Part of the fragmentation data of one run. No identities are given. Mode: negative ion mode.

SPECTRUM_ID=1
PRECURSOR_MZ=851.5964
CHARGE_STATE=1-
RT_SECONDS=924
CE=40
m/z|I(rel)
64.048|22.1
129.917|23.4
155.191|20.1
216.117|21.8
302.297|43.2
363.150|32.9
499.460|25.7
606.271|29.1
607.369|100.0
779.083|26.1
851.586|74.2

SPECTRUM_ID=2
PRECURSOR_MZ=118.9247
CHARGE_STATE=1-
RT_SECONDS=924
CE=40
m/z|I(rel)
99.926|2.1
101.924|4.2
102.930|0.9
107.032|0.8
118.925|100.0

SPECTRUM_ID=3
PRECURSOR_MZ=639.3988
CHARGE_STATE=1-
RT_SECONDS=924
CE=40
m/z|I(rel)
363.149|29.8
379.145|6.3
395.176|100.0
639.399|26.8

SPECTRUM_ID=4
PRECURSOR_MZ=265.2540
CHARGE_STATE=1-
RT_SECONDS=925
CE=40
m/z|I(rel)
59.014|10.9
96.960|15.6
99.906|7.5
131.013|7.2
132.013|10.7
133.010|54.7
133.019|9.1
134.008|8.4
221.024|16.3
265.255|100.0

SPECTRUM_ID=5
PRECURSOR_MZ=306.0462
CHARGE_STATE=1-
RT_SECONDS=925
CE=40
m/z|I(rel)
54.065|40.6
101.140|41.5
156.959|45.7
174.025|80.4
175.021|79.2
191.983|44.0
288.036|100.0

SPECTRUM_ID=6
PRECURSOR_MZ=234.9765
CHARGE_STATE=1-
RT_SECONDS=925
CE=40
m/z|I(rel)
59.014|100.0
207.953|4.7
234.976|4.5

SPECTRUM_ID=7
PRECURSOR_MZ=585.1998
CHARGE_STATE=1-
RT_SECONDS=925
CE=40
m/z|I(rel)
60.089|11.1
99.926|49.3
200.860|100.0
302.273|13.8
302.305|17.6
582.147|11.5

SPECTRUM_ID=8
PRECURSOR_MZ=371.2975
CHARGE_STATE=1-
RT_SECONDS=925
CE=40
m/z|I(rel)
107.054|38.7
125.109|40.0
212.132|43.7
302.269|76.0
302.307|100.0

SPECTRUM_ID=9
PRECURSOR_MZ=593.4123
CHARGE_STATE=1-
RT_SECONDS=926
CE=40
m/z|I(rel)
73.073|71.6
112.845|55.2
162.068|50.4
302.273|100.0
302.307|57.7

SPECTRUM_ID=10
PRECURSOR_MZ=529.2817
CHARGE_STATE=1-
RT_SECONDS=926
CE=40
m/z|I(rel)
57.889|14.7
116.929|96.2
179.070|15.0
529.280|100.0

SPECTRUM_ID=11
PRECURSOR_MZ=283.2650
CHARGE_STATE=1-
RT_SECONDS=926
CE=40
m/z|I(rel)
283.191|0.7
283.265|100.0

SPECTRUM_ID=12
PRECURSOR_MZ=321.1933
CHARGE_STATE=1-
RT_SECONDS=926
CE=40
m/z|I(rel)
66.998|3.4
76.970|34.7
94.981|9.5
150.989|8.9
156.196|3.3
287.151|4.1
299.823|3.7
302.278|5.1
302.312|5.4
303.182|36.3
305.163|5.8
321.193|100.0

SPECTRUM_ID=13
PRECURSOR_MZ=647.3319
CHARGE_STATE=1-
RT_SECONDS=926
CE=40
m/z|I(rel)
145.943|28.3
226.920|23.7
286.307|25.2
298.711|27.8
618.275|29.6
647.329|100.0

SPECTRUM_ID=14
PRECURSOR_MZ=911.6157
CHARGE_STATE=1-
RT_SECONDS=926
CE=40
m/z|I(rel)
101.041|35.6
113.125|33.2
128.962|41.2
245.303|41.9
293.876|39.5
302.302|100.0
607.368|75.9
851.584|57.1

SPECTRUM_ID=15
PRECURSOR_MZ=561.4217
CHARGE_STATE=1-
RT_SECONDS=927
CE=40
m/z|I(rel)
101.139|14.5
151.091|13.2
151.862|15.0
236.268|14.1
302.294|59.4
515.299|13.6
561.422|100.0

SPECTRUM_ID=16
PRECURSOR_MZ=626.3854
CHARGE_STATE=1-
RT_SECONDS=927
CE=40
m/z|I(rel)
59.014|12.0
210.956|6.8
309.299|6.9
363.150|22.7
364.150|31.8
366.129|8.5
381.161|66.8
382.162|100.0
565.539|14.3
566.546|12.0
626.385|31.2

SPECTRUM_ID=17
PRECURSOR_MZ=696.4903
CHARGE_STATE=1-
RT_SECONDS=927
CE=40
m/z|I(rel)
51.915|19.9
61.917|19.2
115.921|100.0
130.945|44.8
155.166|22.1
270.295|23.1
302.270|24.0
302.303|58.1
635.588|18.5

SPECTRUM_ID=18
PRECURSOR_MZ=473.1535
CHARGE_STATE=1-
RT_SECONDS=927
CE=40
m/z|I(rel)
228.930|19.9
277.346|7.8
302.267|15.3
302.307|17.1
353.716|6.8
423.113|8.3
455.138|11.7
473.152|100.0

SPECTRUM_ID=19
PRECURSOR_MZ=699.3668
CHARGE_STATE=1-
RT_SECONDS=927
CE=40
m/z|I(rel)
141.039|10.8
302.272|21.4
302.309|19.4
395.170|23.7
418.451|12.3
423.115|18.3
455.140|15.3
639.387|17.7
699.363|100.0

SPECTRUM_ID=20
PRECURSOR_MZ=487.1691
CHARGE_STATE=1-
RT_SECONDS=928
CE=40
m/z|I(rel)
120.135|9.4
141.906|8.4
242.946|16.1
284.937|16.4
302.273|10.8
455.140|16.1
469.161|14.0
487.169|100.0

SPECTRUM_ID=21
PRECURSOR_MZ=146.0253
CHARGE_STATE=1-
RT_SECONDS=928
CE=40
m/z|I(rel)
126.429|7.7
146.025|100.0

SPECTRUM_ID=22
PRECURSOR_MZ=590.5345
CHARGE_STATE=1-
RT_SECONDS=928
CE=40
m/z|I(rel)
114.051|17.7
164.921|20.4
220.742|21.8
434.061|20.9
590.536|100.0

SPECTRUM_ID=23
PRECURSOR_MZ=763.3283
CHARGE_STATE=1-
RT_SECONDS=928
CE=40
m/z|I(rel)
231.036|11.2
274.882|100.0
302.305|17.0
368.149|11.3
501.096|24.6
501.172|12.9
519.105|21.9

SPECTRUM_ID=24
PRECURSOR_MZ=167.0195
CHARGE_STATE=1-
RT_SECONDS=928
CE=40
m/z|I(rel)
67.802|22.4
113.849|23.5
147.026|100.0
153.004|44.5

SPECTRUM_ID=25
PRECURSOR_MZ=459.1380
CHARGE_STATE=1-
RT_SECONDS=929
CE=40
m/z|I(rel)
214.916|26.7
423.115|18.0
441.130|15.6
459.137|100.0

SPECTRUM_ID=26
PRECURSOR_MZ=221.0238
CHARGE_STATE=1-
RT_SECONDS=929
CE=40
m/z|I(rel)
55.017|3.6
89.003|10.1
177.018|3.9
221.024|100.0

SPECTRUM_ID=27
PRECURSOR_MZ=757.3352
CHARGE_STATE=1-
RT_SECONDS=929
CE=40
m/z|I(rel)
69.060|6.7
71.071|7.5
76.876|8.1
90.968|7.4
101.135|7.6
115.921|100.0
130.945|35.5

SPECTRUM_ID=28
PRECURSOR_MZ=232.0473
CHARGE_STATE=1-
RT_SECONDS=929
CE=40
m/z|I(rel)
59.014|84.2
72.941|14.2
176.205|16.7
232.047|100.0

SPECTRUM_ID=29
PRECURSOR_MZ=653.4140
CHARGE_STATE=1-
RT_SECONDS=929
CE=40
m/z|I(rel)
181.052|16.2
302.285|61.1
409.190|100.0
449.833|18.6
517.188|22.1
581.379|17.1
653.413|31.4

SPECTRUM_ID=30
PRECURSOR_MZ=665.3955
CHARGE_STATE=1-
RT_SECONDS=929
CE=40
m/z|I(rel)
66.997|72.8
71.100|66.3
71.105|65.4
115.921|100.0
116.921|70.6
191.197|68.0
353.843|74.4
389.934|72.5
423.261|72.9

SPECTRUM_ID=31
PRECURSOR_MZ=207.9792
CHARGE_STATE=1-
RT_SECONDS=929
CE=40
m/z|I(rel)
59.014|100.0
89.058|8.2
149.127|9.2
178.912|25.9

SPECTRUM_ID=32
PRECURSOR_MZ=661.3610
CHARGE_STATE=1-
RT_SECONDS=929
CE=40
m/z|I(rel)
73.073|74.2
200.910|86.5
265.839|71.4
279.919|100.0
509.516|87.1

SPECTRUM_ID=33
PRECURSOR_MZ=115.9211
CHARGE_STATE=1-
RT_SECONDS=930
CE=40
m/z|I(rel)
99.926|40.6
115.921|100.0

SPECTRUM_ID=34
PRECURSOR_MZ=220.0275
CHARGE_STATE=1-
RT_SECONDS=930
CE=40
m/z|I(rel)
88.006|4.6
89.002|7.3
143.925|3.9
220.027|100.0

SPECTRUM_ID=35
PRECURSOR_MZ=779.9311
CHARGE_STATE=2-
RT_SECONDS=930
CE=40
m/z|I(rel)
117.305|17.3
146.299|18.9
149.123|20.0
183.769|20.8
255.235|32.0
265.165|19.7
288.897|24.1
289.897|29.8
290.896|32.1
302.301|100.0
517.107|24.1
705.558|25.4

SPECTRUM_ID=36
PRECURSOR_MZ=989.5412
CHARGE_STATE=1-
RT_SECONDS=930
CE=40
m/z|I(rel)
70.886|8.3
85.121|9.2
101.134|8.4
129.848|10.1
247.037|8.3
302.282|36.8
426.912|8.3
452.216|8.8
501.093|100.0
527.908|8.9
586.062|9.1
727.301|26.7
745.315|24.9

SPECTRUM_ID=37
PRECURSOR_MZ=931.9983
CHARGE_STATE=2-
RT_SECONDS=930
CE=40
m/z|I(rel)
142.170|31.6
155.253|35.8
219.775|32.6
290.091|50.3
302.286|56.0
386.092|34.6
430.807|38.3
516.043|36.1
931.996|100.0
1336.748|41.1

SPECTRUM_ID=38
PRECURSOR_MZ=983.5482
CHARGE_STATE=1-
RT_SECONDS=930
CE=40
m/z|I(rel)
115.921|100.0
130.944|36.2
422.064|10.6
660.250|11.8
812.211|10.6
910.712|11.8
920.711|11.1

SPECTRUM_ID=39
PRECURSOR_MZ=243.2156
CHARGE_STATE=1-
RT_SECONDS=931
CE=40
m/z|I(rel)
67.920|5.9
93.043|6.1
129.164|7.3
141.929|19.7
142.925|61.6
227.184|12.7
243.216|100.0

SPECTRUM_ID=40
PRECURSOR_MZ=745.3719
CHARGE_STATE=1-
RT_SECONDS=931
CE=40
m/z|I(rel)
60.983|15.5
80.967|20.2
149.110|16.7
152.996|17.0
181.844|16.2
302.302|71.0
307.340|21.1
418.879|17.5
501.090|44.0
627.819|17.6
685.346|100.0

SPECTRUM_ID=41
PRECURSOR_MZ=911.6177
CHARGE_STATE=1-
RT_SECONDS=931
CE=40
m/z|I(rel)
223.973|67.4
302.275|99.7
302.307|95.2
360.701|74.8
607.361|100.0
851.582|85.8

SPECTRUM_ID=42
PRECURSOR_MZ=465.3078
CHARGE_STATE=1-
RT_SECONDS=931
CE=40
m/z|I(rel)
59.014|96.5
93.091|20.5
138.981|20.9
258.293|23.8
302.300|100.0
327.278|22.6

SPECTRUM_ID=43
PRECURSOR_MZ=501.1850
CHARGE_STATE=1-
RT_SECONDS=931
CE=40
m/z|I(rel)
72.075|42.6
152.121|44.9
173.913|44.2
211.242|44.6
501.180|100.0

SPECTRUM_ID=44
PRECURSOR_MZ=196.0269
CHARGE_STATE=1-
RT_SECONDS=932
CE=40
m/z|I(rel)
53.955|26.7
59.014|47.0
132.014|100.0
133.009|45.4
176.020|75.7

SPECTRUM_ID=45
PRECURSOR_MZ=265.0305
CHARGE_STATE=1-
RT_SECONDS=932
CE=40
m/z|I(rel)
73.071|14.2
96.960|29.6
101.130|14.1
131.014|15.6
133.009|100.0
221.025|20.4
265.031|26.7

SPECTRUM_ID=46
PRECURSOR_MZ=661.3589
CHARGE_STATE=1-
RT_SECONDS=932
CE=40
m/z|I(rel)
67.080|23.0
73.231|22.0
148.775|22.3
160.368|25.0
302.298|100.0
346.471|22.0
534.512|27.2

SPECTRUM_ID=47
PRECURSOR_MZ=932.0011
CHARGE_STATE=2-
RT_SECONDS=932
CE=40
m/z|I(rel)
203.236|18.9
203.499|21.1
268.280|17.9
283.266|25.9
290.089|23.1
302.278|66.6
380.606|17.7
642.678|19.3
858.553|24.7
931.991|100.0

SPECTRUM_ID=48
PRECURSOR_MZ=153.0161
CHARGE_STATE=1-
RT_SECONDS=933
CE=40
m/z|I(rel)
70.205|4.1
133.010|100.0
153.016|22.5

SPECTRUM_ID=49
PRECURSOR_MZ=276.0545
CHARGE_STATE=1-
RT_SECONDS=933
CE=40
m/z|I(rel)
77.112|36.1
87.956|35.1
124.131|33.7
124.163|37.4
130.018|100.0
131.014|92.1
145.029|43.2
230.236|35.8
276.053|55.5

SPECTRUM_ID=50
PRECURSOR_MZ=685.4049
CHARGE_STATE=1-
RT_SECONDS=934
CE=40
m/z|I(rel)
210.956|6.0
270.924|4.1
363.149|39.1
365.128|9.5
381.160|100.0
423.116|7.4
441.126|6.9
625.384|50.7

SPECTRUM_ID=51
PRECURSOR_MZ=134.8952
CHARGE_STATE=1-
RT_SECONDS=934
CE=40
m/z|I(rel)
93.035|0.6
99.105|0.6
99.926|6.5
120.978|0.9
134.895|100.0

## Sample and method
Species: Mus musculus
Acquired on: Thermo Q Exactive HF hybrid Orbitrap
Preparation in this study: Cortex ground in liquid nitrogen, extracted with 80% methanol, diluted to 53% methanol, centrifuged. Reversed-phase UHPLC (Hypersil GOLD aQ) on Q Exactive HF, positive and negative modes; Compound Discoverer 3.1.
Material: anterior cingulate cortex
Genotype: Shank3b knockout
Sample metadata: sample source: Anterior Cingulate Cortex; chromatography: Reversed phase; Thermo Hypersil GOLD aQ (100 x 2.1mm,1.9um); treatment: KO
Study: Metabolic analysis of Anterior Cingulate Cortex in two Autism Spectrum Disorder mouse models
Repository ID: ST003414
